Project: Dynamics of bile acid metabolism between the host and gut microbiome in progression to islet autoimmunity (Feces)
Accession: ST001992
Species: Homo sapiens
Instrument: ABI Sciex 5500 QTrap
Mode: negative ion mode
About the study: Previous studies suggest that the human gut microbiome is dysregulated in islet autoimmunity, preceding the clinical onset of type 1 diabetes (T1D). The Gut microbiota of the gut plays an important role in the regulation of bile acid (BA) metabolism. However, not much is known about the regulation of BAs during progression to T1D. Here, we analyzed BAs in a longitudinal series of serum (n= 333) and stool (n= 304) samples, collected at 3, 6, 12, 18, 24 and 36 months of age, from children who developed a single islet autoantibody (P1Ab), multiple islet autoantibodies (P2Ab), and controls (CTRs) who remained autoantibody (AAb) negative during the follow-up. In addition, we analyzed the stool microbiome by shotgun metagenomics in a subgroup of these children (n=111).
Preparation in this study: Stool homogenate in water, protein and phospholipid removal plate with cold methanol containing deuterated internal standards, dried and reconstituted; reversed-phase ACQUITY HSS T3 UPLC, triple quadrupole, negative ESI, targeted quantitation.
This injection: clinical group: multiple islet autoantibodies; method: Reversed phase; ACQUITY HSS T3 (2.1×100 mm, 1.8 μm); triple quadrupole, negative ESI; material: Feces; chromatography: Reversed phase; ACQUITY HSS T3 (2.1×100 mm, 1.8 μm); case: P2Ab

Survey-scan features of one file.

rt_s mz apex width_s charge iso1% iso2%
697 74.002 1.8e2 3 - - -
705 391.303 1.8e4 10 - - -
705 391.306 1.7e4 8 - - -
707 347.100 4.7e3 7 - - -
708 343.200 5.1e6 7 - - -
718 74.002 6.9e4 5 - - -
723 389.300 1.4e4 5 - - -
749 389.300 2.6e5 5 - - -
749 391.308 2.2e5 5 - - -
749 391.307 2.2e5 5 - - -
750 391.306 2.2e5 5 - - -
774 389.300 1.2e4 7 - - -
875 395.301 8.5e3 7 - - -
875 395.302 4.8e3 6 - - -
876 391.302 4.4e4 6 - - -
876 391.301 1.0e4 7 - - -
894 395.302 2.9e4 7 - - -
896 391.302 9.1e6 7 - - -
896 391.301 3.2e6 7 - - -
1080 379.300 1.4e5 3 - - -
1084 375.300 9.5e3 9 - - -
1108 379.300 7.7e2 7 - - -
